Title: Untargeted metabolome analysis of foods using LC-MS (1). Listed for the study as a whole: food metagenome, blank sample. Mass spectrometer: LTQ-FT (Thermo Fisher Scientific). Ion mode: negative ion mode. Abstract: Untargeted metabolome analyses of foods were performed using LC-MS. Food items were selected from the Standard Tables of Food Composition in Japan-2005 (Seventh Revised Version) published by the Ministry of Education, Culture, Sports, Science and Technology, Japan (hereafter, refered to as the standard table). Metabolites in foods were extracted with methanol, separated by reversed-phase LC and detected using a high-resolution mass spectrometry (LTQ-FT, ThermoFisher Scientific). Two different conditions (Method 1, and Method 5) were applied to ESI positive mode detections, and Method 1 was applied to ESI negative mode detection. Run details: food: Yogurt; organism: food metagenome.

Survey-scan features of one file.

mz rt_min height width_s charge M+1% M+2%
919.937 35.64 8.6e3 36 2 130 -
394.590 35.64 7.1e3 30 - - -
1397.129 35.64 7.1e3 26 - - -
847.403 35.64 6.6e3 11 - - -
316.188 35.68 2.2e4 16 1 15 -
1381.031 35.68 7.3e3 21 - - -
883.872 35.72 3.5e4 18 2 86 -
696.393 35.72 2.3e4 18 1 29 -
1128.550 35.72 1.2e4 13 2 115 -
1396.144 35.72 1.2e4 14 1 77 -
690.513 35.72 8.9e3 13 - - -
613.794 35.72 8.2e3 15 - - -
1102.528 35.76 9.8e3 15 1 62 26
1298.659 35.76 7.2e3 13 2 154 -
1395.651 35.79 1.9e4 24 - - -
769.456 35.79 9.6e3 11 - - -
552.443 35.79 9.4e3 24 - - -
755.358 35.79 8.2e3 11 - - -
1422.680 35.79 8.1e3 11 2 124 -
1031.048 35.79 6.9e3 34 - - -
1039.544 35.79 5.9e3 49 - - -
1240.614 35.83 2.9e4 11 3 208 -
1414.211 35.83 1.3e4 15 2 119 -
1460.361 35.83 6.8e3 15 - - -
460.365 35.83 6.3e3 27 - - -
1315.629 35.86 1.3e4 13 2 110 -
1324.073 35.86 1.2e4 20 1 34 -
552.435 35.86 1.0e4 21 - - -
1370.186 35.86 8.6e3 13 2 125 -
1324.574 35.86 7.2e3 20 - - -
1452.354 35.86 6.2e3 17 - - -
502.222 35.86 6.0e3 22 - - -
1410.349 35.86 5.9e3 15 3 227 -
1107.586 35.90 9.0e3 20 1 63 -
701.300 35.90 8.9e3 17 2 70 -
424.960 35.90 7.8e3 13 - - -
394.605 35.90 7.5e3 26 - - -
548.235 35.90 7.1e3 11 - - -
472.278 35.90 6.9e3 13 - - -
1229.665 35.90 5.9e3 15 1 82 -
